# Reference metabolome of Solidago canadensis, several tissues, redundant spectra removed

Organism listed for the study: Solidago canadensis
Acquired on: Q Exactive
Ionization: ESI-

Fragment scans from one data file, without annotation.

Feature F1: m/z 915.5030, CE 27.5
78.958 = 298
93.034 = 11
96.968 = 23
152.995 = 465
171.006 = 114
191.056 = 27
227.033 = 24
245.044 = 544
246.046 = 19
253.218 = 207
254.222 = 16
433.238 = 21
481.258 = 999
482.261 = 114

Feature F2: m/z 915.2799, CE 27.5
111.044 = 21
124.016 = 17
139.039 = 12
152.011 = 134
165.019 = 11
191.056 = 10
194.058 = 115
195.066 = 17
209.082 = 999
210.085 = 50
413.146 = 13

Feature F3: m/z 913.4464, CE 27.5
71.013 = 888
73.028 = 192
83.013 = 91
85.028 = 328
89.023 = 403
101.023 = 502
113.024 = 355
119.034 = 179
161.045 = 320
179.055 = 119
191.056 = 83
299.021 = 81
313.165 = 74
331.177 = 598
373.187 = 999
374.191 = 92
477.250 = 91
495.261 = 770

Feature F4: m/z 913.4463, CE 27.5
71.013 = 228
73.028 = 76
85.028 = 100
89.023 = 59
101.023 = 155
113.024 = 100
161.045 = 91
191.071 = 72
205.087 = 62
271.025 = 397
299.020 = 999
300.024 = 106
315.182 = 208
331.192 = 742
332.195 = 61
349.203 = 133
357.193 = 231
373.203 = 92

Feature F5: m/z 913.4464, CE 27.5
71.013 = 887
73.028 = 190
83.013 = 100
85.028 = 351
89.023 = 448
99.008 = 77
101.023 = 608
113.024 = 408
119.034 = 179
161.045 = 292
179.056 = 142
313.166 = 78
331.177 = 599
373.187 = 999
374.191 = 97
477.250 = 107
495.261 = 832
496.266 = 106

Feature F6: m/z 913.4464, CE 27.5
71.013 = 290
73.028 = 129
85.028 = 139
89.023 = 70
101.023 = 206
113.024 = 144
161.045 = 127
191.071 = 113
205.087 = 81
271.025 = 181
299.020 = 406
315.182 = 252
331.192 = 999
332.196 = 102
349.203 = 170
357.193 = 277
373.203 = 122
391.213 = 80

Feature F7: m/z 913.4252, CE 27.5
121.029 = 25
122.037 = 33
149.024 = 343
150.032 = 107
164.047 = 79
165.055 = 118
189.128 = 180
191.071 = 38
195.066 = 51
205.087 = 125
269.192 = 25
313.182 = 999
314.117 = 149
314.185 = 108
329.140 = 464
330.144 = 42
331.192 = 30
377.161 = 215

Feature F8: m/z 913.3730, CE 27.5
69.033 = 244
71.013 = 105
73.028 = 63
85.028 = 70
85.065 = 32
97.029 = 563
101.023 = 69
113.024 = 74
115.039 = 130
191.056 = 28
319.228 = 255
417.266 = 185
561.307 = 43
579.319 = 40
603.318 = 42
621.330 = 999
622.332 = 158
663.340 = 116

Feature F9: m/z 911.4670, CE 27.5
71.013 = 151
72.992 = 28
75.008 = 31
83.013 = 30
85.028 = 360
89.023 = 74
95.013 = 45
99.008 = 71
111.008 = 54
113.024 = 282
131.034 = 70
139.003 = 35
453.339 = 30
471.349 = 67
499.344 = 19
567.370 = 37
585.382 = 18
911.467 = 999

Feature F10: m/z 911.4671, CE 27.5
71.013 = 160
72.992 = 41
75.008 = 43
83.013 = 45
85.028 = 296
87.008 = 45
89.023 = 91
95.013 = 47
99.008 = 79
111.008 = 67
113.024 = 216
131.034 = 97
139.003 = 44
191.056 = 56
299.020 = 32
313.181 = 34
471.355 = 48
911.467 = 999

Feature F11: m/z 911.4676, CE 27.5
71.013 = 151
72.992 = 25
75.008 = 40
83.013 = 36
85.028 = 378
89.023 = 75
95.013 = 45
96.959 = 31
99.008 = 92
111.008 = 46
113.024 = 264
131.034 = 66
139.003 = 37
191.056 = 35
453.340 = 25
471.349 = 78
567.370 = 28
911.467 = 999

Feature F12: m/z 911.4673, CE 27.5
71.013 = 170
72.992 = 36
75.008 = 42
83.013 = 39
85.028 = 121
87.008 = 20
89.023 = 102
95.013 = 63
99.008 = 65
111.008 = 82
113.024 = 118
139.003 = 47
331.192 = 74
471.350 = 55
567.370 = 54
585.381 = 35
779.422 = 47
911.467 = 999

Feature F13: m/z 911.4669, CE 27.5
71.013 = 190
72.992 = 42
75.008 = 35
83.013 = 42
85.028 = 127
87.008 = 151
89.023 = 117
95.013 = 52
99.008 = 53
101.023 = 64
111.008 = 58
113.024 = 108
131.034 = 262
139.003 = 36
149.045 = 44
191.056 = 126
471.349 = 73
911.466 = 999

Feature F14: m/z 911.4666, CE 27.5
71.013 = 168
72.992 = 35
73.028 = 33
75.008 = 32
83.013 = 35
85.028 = 121
87.008 = 128
89.023 = 90
95.013 = 42
99.008 = 36
101.024 = 57
111.008 = 42
113.024 = 119
131.034 = 238
149.045 = 39
191.056 = 130
471.349 = 65
911.467 = 999

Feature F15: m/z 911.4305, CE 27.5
71.013 = 999
73.028 = 182
83.013 = 100
85.028 = 341
89.023 = 814
95.013 = 83
97.065 = 255
101.023 = 668
113.024 = 465
119.034 = 317
131.034 = 77
143.034 = 126
161.045 = 240
179.056 = 398
313.166 = 480
331.192 = 235
349.203 = 332
355.177 = 525

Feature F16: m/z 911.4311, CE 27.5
71.013 = 999
73.028 = 215
83.013 = 92
85.028 = 361
89.023 = 519
95.013 = 84
101.023 = 562
113.024 = 430
119.034 = 223
143.034 = 97
161.045 = 316
179.056 = 266
191.071 = 99
205.087 = 80
313.182 = 458
331.177 = 483
373.188 = 529
493.245 = 225

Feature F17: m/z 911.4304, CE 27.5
71.013 = 410
73.028 = 97
85.028 = 207
89.023 = 190
101.023 = 300
113.024 = 221
119.034 = 69
127.076 = 114
161.045 = 139
191.071 = 149
205.087 = 114
313.166 = 527
331.192 = 999
332.196 = 99
349.203 = 778
350.205 = 72
355.177 = 448
373.203 = 91

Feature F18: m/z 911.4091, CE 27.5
85.028 = 13
113.024 = 13
137.024 = 17
147.081 = 21
151.003 = 35
161.097 = 13
163.112 = 26
166.027 = 106
181.050 = 107
191.071 = 195
205.087 = 148
221.082 = 19
331.192 = 999
332.195 = 108
349.202 = 23
387.110 = 20
417.156 = 132
418.161 = 15

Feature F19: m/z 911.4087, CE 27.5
136.016 = 66
149.024 = 219
150.032 = 192
151.040 = 93
164.047 = 88
165.055 = 230
179.071 = 73
189.128 = 163
191.071 = 127
195.066 = 146
205.087 = 190
312.101 = 89
313.182 = 999
314.185 = 100
327.124 = 286
331.192 = 550
357.135 = 58
375.146 = 119

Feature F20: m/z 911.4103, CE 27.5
71.013 = 13
85.028 = 15
136.016 = 107
151.039 = 122
166.027 = 16
181.050 = 17
191.071 = 209
192.075 = 13
205.087 = 159
206.092 = 16
221.082 = 30
329.176 = 27
330.180 = 24
331.192 = 999
332.196 = 92
349.202 = 25
357.135 = 76
418.160 = 14

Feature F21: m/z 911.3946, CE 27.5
81.033 = 26
109.065 = 17
111.044 = 31
125.024 = 54
151.076 = 334
191.071 = 27
195.066 = 999
196.069 = 60
209.082 = 23
219.066 = 181
237.077 = 69
249.077 = 21
331.192 = 168
332.196 = 22
357.120 = 603
358.123 = 54
689.319 = 50
690.323 = 16

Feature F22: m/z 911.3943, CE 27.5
71.013 = 79
73.028 = 30
83.013 = 17
85.028 = 68
95.013 = 18
99.008 = 20
101.023 = 51
108.021 = 573
109.029 = 117
113.024 = 36
152.011 = 999
153.019 = 65
161.045 = 20
163.040 = 58
191.056 = 24
429.105 = 84
447.115 = 142
911.394 = 591

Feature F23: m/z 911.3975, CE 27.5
71.013 = 40
81.034 = 25
85.028 = 40
111.044 = 28
113.024 = 29
125.024 = 58
151.076 = 331
191.071 = 23
195.066 = 999
196.070 = 51
219.066 = 167
237.077 = 68
249.077 = 22
331.192 = 128
357.120 = 606
358.123 = 53
689.319 = 70
880.892 = 51

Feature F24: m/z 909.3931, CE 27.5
122.037 = 23
134.037 = 24
150.032 = 79
162.032 = 832
163.035 = 38
165.055 = 87
177.055 = 681
178.059 = 31
189.128 = 160
191.071 = 35
195.066 = 54
205.087 = 95
271.026 = 32
299.020 = 68
313.182 = 999
314.185 = 97
325.109 = 36
373.131 = 23

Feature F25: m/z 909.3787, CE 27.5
81.034 = 26
111.044 = 27
123.081 = 37
125.024 = 59
151.076 = 334
191.071 = 29
195.066 = 999
196.070 = 47
205.087 = 22
209.082 = 21
219.066 = 170
237.077 = 70
249.077 = 17
329.177 = 251
330.181 = 21
357.120 = 437
358.123 = 36
687.304 = 85

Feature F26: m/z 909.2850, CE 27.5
133.029 = 30
151.003 = 14
161.024 = 26
162.032 = 81
171.045 = 24
175.040 = 14
177.055 = 60
189.128 = 18
199.040 = 61
201.019 = 20
215.035 = 24
227.035 = 34
243.030 = 41
271.025 = 410
272.029 = 26
299.020 = 999
300.024 = 73
313.182 = 91

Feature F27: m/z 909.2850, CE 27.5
133.029 = 30
151.003 = 14
161.024 = 26
162.032 = 81
171.045 = 24
175.040 = 14
177.055 = 60
189.128 = 18
199.040 = 61
201.019 = 20
215.035 = 24
227.035 = 34
243.030 = 41
271.025 = 410
272.029 = 26
299.020 = 999
300.024 = 73
313.182 = 91

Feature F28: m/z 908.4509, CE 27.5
101.060 = 999
102.063 = 307
155.166 = 126
191.055 = 315
654.356 = 162

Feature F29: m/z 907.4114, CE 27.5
71.013 = 14
78.958 = 789
96.969 = 633
101.023 = 12
233.095 = 999
234.098 = 45
493.245 = 82
511.256 = 148
512.260 = 21
907.412 = 46

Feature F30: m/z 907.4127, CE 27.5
78.958 = 626
96.969 = 500
233.095 = 999
234.098 = 41
331.192 = 16
349.203 = 49
907.412 = 28

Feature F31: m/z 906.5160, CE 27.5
78.958 = 78
140.011 = 27
152.995 = 11
191.056 = 11
196.038 = 15
214.048 = 34
277.218 = 999
278.221 = 81
474.264 = 685
475.267 = 75

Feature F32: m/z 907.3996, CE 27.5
71.013 = 27
73.028 = 10
85.028 = 14
101.023 = 24
148.052 = 897
149.056 = 38
163.076 = 999
164.079 = 44
367.141 = 24
411.204 = 33
423.203 = 27
451.271 = 11
477.251 = 60
495.261 = 23

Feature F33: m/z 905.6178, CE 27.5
69.033 = 27
83.049 = 90
99.044 = 125
101.060 = 999
102.063 = 18
209.119 = 11
275.239 = 44
299.203 = 29
301.218 = 63
317.213 = 35
319.229 = 51
335.223 = 16
399.255 = 226
400.258 = 27
403.286 = 731
404.289 = 89
501.323 = 810
502.327 = 115

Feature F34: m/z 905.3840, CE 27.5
71.013 = 216
73.028 = 213
83.013 = 62
85.028 = 59
89.023 = 43
101.023 = 163
113.024 = 71
148.052 = 106
161.045 = 20
163.076 = 32
191.071 = 42
205.087 = 38
313.182 = 38
475.235 = 21
493.245 = 136
535.256 = 999
536.259 = 159
553.265 = 69

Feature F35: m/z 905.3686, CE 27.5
71.013 = 23
89.023 = 31
91.018 = 78
93.034 = 211
101.024 = 19
107.049 = 18
119.013 = 34
121.029 = 105
137.024 = 417
138.027 = 15
149.045 = 24
151.040 = 999
152.043 = 37
191.056 = 19
263.057 = 23
281.067 = 177
323.078 = 162
505.267 = 43

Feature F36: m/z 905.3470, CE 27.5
71.013 = 22
101.023 = 14
117.034 = 11
132.021 = 12
133.029 = 273
135.044 = 76
148.052 = 287
149.056 = 14
161.024 = 995
162.027 = 40
163.076 = 264
164.079 = 15
179.035 = 49
493.209 = 999
494.212 = 135

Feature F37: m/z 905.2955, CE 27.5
68.997 = 25
71.013 = 68
85.028 = 73
87.008 = 23
89.023 = 22
95.013 = 24
111.008 = 23
113.024 = 77
121.029 = 963
122.032 = 26
151.076 = 52
195.066 = 191
219.066 = 31
263.078 = 208
267.073 = 65
357.120 = 119
385.115 = 999
386.118 = 78

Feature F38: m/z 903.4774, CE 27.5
71.013 = 14
85.028 = 15
97.028 = 22
113.024 = 16
123.081 = 13
127.076 = 67
163.112 = 14
191.071 = 162
205.087 = 124
206.093 = 12
221.082 = 21
313.182 = 42
331.192 = 999
332.196 = 95
349.203 = 404
350.206 = 35
373.203 = 52
391.214 = 27

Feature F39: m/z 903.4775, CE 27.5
71.013 = 12
85.029 = 13
97.029 = 23
113.024 = 15
123.081 = 14
127.076 = 66
191.056 = 26
191.071 = 175
205.087 = 125
206.093 = 13
221.082 = 23
313.182 = 45
331.192 = 999
332.196 = 106
349.203 = 450
350.206 = 45
373.203 = 41
391.214 = 43

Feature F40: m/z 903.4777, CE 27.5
71.013 = 14
85.028 = 15
97.028 = 19
113.024 = 16
127.076 = 81
147.081 = 17
161.097 = 16
163.112 = 23
191.071 = 140
205.087 = 113
221.082 = 16
313.182 = 42
331.192 = 999
332.196 = 100
349.203 = 462
350.206 = 46
373.203 = 60
391.214 = 35

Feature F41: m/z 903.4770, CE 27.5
71.013 = 13
85.028 = 15
96.959 = 16
97.028 = 25
113.024 = 16
123.081 = 11
127.076 = 59
191.071 = 184
205.087 = 132
206.092 = 16
221.082 = 23
313.182 = 41
331.192 = 999
332.195 = 94
349.203 = 397
350.206 = 38
373.203 = 32
391.214 = 20

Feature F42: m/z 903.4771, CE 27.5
71.013 = 18
85.028 = 15
97.028 = 22
113.024 = 17
127.076 = 92
147.081 = 14
161.097 = 17
163.112 = 20
191.071 = 135
205.087 = 111
221.082 = 16
313.182 = 40
331.192 = 999
332.196 = 108
349.203 = 514
350.206 = 53
373.203 = 82
391.214 = 62

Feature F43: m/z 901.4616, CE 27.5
71.049 = 95
97.029 = 66
123.081 = 197
127.076 = 104
189.092 = 100
191.071 = 249
205.087 = 213
329.177 = 712
330.180 = 71
331.192 = 999
332.196 = 86
347.187 = 539
348.190 = 51
349.203 = 351
371.187 = 87
373.203 = 59
389.198 = 40
391.214 = 37

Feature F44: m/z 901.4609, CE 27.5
71.049 = 111
97.028 = 90
123.081 = 205
127.076 = 119
189.092 = 114
191.071 = 208
205.087 = 225
313.182 = 118
329.177 = 747
331.192 = 999
332.196 = 86
347.187 = 775
348.190 = 77
349.203 = 330
365.198 = 94
371.188 = 144
373.202 = 90
389.198 = 100

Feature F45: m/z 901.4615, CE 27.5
71.049 = 141
97.029 = 56
123.081 = 258
127.076 = 87
189.092 = 99
191.071 = 230
205.087 = 208
303.197 = 41
329.177 = 999
330.180 = 97
331.192 = 702
332.196 = 59
347.187 = 735
348.190 = 69
349.203 = 299
371.187 = 85
373.203 = 55
389.198 = 69

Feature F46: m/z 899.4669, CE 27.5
71.013 = 357
73.028 = 145
83.013 = 57
85.028 = 208
89.023 = 42
99.008 = 66
101.023 = 329
113.024 = 158
159.029 = 45
161.045 = 245
315.182 = 582
316.185 = 46
357.193 = 999
358.196 = 73
372.180 = 58
401.183 = 94
497.278 = 500
498.281 = 57

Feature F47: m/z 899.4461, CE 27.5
71.049 = 140
97.029 = 60
123.081 = 286
127.076 = 36
189.092 = 116
191.071 = 158
205.087 = 155
219.139 = 27
221.082 = 22
245.118 = 29
263.130 = 34
303.197 = 32
329.176 = 999
330.180 = 99
347.187 = 564
348.191 = 56
371.187 = 92
389.198 = 57

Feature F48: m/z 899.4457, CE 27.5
71.049 = 146
97.029 = 67
123.081 = 276
127.076 = 41
161.097 = 23
189.092 = 130
191.071 = 136
205.087 = 137
219.139 = 28
245.119 = 33
263.129 = 39
303.197 = 31
329.176 = 999
330.180 = 105
347.187 = 679
348.190 = 71
371.187 = 122
389.198 = 80

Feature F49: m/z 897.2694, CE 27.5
71.013 = 18
85.028 = 23
151.003 = 71
178.998 = 36
191.056 = 47
227.035 = 20
243.030 = 48
255.030 = 147
267.073 = 19
271.025 = 335
272.030 = 26
300.028 = 641
301.035 = 311
302.040 = 25
389.183 = 31
433.171 = 89
463.089 = 999
464.092 = 107

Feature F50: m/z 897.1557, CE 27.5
109.029 = 13
133.029 = 28
151.003 = 15
161.024 = 13
171.045 = 25
175.040 = 19
191.056 = 13
195.066 = 14
199.040 = 63
201.019 = 27
215.035 = 29
226.027 = 13
227.035 = 33
243.030 = 37
271.025 = 447
272.028 = 26
299.020 = 999
300.024 = 75

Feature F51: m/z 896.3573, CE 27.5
81.034 = 28
111.044 = 27
125.024 = 55
151.076 = 342
152.079 = 52
195.066 = 999
196.070 = 207
197.071 = 78
219.066 = 178
220.070 = 44
237.077 = 71
313.182 = 97
357.120 = 674
358.123 = 168
359.126 = 96
360.129 = 33
671.310 = 48
896.356 = 49

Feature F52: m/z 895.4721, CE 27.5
71.013 = 156
72.992 = 38
75.008 = 56
83.013 = 50
85.028 = 315
89.023 = 67
95.013 = 49
97.029 = 22
99.008 = 107
111.008 = 77
113.024 = 228
131.034 = 55
139.003 = 27
453.338 = 31
455.354 = 56
483.349 = 31
551.376 = 29
895.472 = 999

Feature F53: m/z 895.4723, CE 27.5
71.013 = 158
72.992 = 51
75.008 = 46
83.013 = 48
85.028 = 127
87.008 = 109
89.023 = 97
95.013 = 43
99.008 = 59
101.023 = 42
111.008 = 64
113.024 = 105
131.034 = 205
139.003 = 33
191.056 = 98
455.354 = 58
483.349 = 35
895.472 = 999

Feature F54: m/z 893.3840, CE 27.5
81.034 = 28
96.959 = 35
109.065 = 19
111.044 = 28
125.024 = 63
151.076 = 331
189.128 = 14
195.066 = 999
196.070 = 42
219.066 = 134
237.077 = 50
255.031 = 20
283.026 = 50
313.182 = 95
357.120 = 399
358.124 = 27
671.309 = 194
672.312 = 37

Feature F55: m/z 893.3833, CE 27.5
81.033 = 28
109.065 = 14
111.044 = 25
125.024 = 57
151.076 = 327
152.079 = 14
195.066 = 999
196.069 = 46
209.081 = 22
219.066 = 182
237.077 = 73
249.077 = 22
283.025 = 26
313.182 = 116
339.108 = 14
357.120 = 650
358.123 = 41
671.308 = 41

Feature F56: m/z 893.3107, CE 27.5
69.033 = 111
71.013 = 20
79.018 = 24
85.028 = 16
97.029 = 68
107.013 = 74
108.021 = 195
123.008 = 21
125.024 = 142
135.008 = 378
151.003 = 20
152.011 = 626
153.014 = 19
242.059 = 18
243.067 = 999
244.070 = 67
387.109 = 45
447.131 = 22

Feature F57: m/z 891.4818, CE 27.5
78.958 = 63
110.984 = 45
167.011 = 17
185.022 = 39
277.218 = 999
278.221 = 90
445.237 = 506
446.241 = 59

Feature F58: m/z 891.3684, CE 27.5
81.033 = 26
96.959 = 20
109.065 = 20
111.044 = 29
125.024 = 58
151.076 = 320
195.066 = 999
196.069 = 50
209.082 = 23
219.066 = 184
237.077 = 62
249.077 = 20
283.024 = 29
311.166 = 96
339.109 = 18
357.120 = 505
358.123 = 47
669.294 = 77

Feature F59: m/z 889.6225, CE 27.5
99.044 = 10
150.042 = 12
171.102 = 23
191.055 = 12
277.218 = 21
397.136 = 13
417.267 = 16
471.349 = 999
472.353 = 152
473.357 = 12

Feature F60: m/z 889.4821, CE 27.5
71.013 = 159
85.028 = 43
87.008 = 44
89.023 = 141
101.023 = 119
113.024 = 71
125.024 = 67
161.045 = 45
171.102 = 999
172.105 = 47
235.082 = 52
277.218 = 586
278.222 = 51
379.125 = 161
397.136 = 409
415.147 = 80
551.236 = 55
569.246 = 48

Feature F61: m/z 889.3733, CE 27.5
71.013 = 865
73.028 = 317
83.013 = 120
85.028 = 371
89.023 = 170
99.008 = 120
101.023 = 613
113.024 = 339
125.024 = 83
159.030 = 68
161.045 = 414
163.061 = 61
191.056 = 76
307.104 = 83
331.177 = 850
332.181 = 67
373.188 = 999
374.191 = 93

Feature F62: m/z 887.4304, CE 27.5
71.013 = 999
73.028 = 658
83.013 = 266
85.028 = 667
89.023 = 233
99.008 = 139
101.023 = 919
113.024 = 659
131.034 = 136
143.034 = 124
149.045 = 144
161.045 = 440
315.182 = 493
357.193 = 550
399.240 = 225
441.250 = 539
821.366 = 273
821.869 = 150

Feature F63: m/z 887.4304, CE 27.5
71.013 = 999
73.028 = 658
83.013 = 266
85.028 = 667
89.023 = 233
99.008 = 139
101.023 = 919
113.024 = 659
131.034 = 136
143.034 = 124
149.045 = 144
161.045 = 440
315.182 = 493
357.193 = 550
399.240 = 225
441.250 = 539
821.366 = 273
821.869 = 150

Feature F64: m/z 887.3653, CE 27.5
61.987 = 76
71.013 = 83
96.959 = 79
149.024 = 90
150.032 = 61
151.040 = 74
163.076 = 65
165.055 = 103
191.071 = 116
195.066 = 83
205.086 = 95
313.182 = 284
327.125 = 221
331.192 = 999
332.195 = 54
349.202 = 71
375.144 = 69
887.365 = 505

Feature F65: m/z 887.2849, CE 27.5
85.028 = 61
87.008 = 17
93.034 = 46
111.044 = 15
127.039 = 19
134.036 = 15
173.045 = 25
191.056 = 999
192.059 = 34
193.050 = 12
195.066 = 14
367.104 = 263
368.108 = 24

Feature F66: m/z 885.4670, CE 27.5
61.987 = 23
71.013 = 25
96.959 = 65
97.029 = 82
113.024 = 32
127.076 = 84
189.128 = 160
191.071 = 171
205.087 = 220
269.192 = 37
313.182 = 829
314.185 = 79
331.192 = 999
332.196 = 108
349.203 = 353
350.206 = 38
355.192 = 26
373.203 = 54

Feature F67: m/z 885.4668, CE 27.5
71.013 = 29
96.959 = 91
97.029 = 88
113.023 = 33
127.076 = 63
189.128 = 157
191.071 = 162
205.087 = 199
221.082 = 23
269.192 = 28
313.182 = 843
314.185 = 86
331.192 = 999
332.196 = 110
349.203 = 351
350.207 = 27
355.193 = 27
373.203 = 47

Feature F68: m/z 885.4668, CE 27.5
71.013 = 29
97.028 = 58
127.076 = 73
163.112 = 27
189.128 = 98
191.056 = 25
191.071 = 136
205.087 = 155
209.119 = 26
269.192 = 25
313.182 = 543
314.185 = 58
331.192 = 999
332.196 = 109
349.203 = 348
350.207 = 39
373.203 = 65
885.477 = 34

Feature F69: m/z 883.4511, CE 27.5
71.049 = 147
97.029 = 108
123.081 = 281
127.076 = 48
189.092 = 93
189.128 = 106
191.071 = 175
205.087 = 213
303.197 = 37
313.182 = 584
314.185 = 53
329.177 = 999
330.180 = 106
331.192 = 227
347.187 = 643
348.191 = 68
371.187 = 86
389.198 = 53

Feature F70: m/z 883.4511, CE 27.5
71.049 = 147
97.029 = 108
123.081 = 281
127.076 = 48
189.092 = 93
189.128 = 106
191.071 = 175
205.087 = 213
303.197 = 37
313.182 = 584
314.185 = 53
329.177 = 999
330.180 = 106
331.192 = 227
347.187 = 643
348.191 = 68
371.187 = 86
389.198 = 53

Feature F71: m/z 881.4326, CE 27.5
78.958 = 999
169.089 = 658
184.082 = 613
184.942 = 642
454.907 = 793

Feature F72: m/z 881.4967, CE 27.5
78.958 = 529
96.969 = 61
150.979 = 20
152.995 = 999
153.999 = 17
171.006 = 45
279.234 = 183
280.237 = 16
433.237 = 434
434.240 = 51
447.252 = 89
448.256 = 11

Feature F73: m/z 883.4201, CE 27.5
71.013 = 911
73.028 = 759
83.013 = 244
85.028 = 295
89.023 = 193
99.008 = 108
101.023 = 999
113.024 = 465
119.034 = 94
131.035 = 86
143.034 = 100
149.045 = 189
161.045 = 508
191.056 = 65
221.067 = 161
331.177 = 368
373.188 = 497
465.235 = 471

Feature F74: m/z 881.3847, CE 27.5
71.013 = 50
101.023 = 37
134.037 = 748
137.024 = 43
149.060 = 196
151.061 = 56
160.016 = 200
175.040 = 261
178.027 = 109
191.071 = 121
193.050 = 889
194.054 = 40
205.087 = 91
327.109 = 619
328.113 = 49
331.192 = 999
332.196 = 105
643.314 = 32
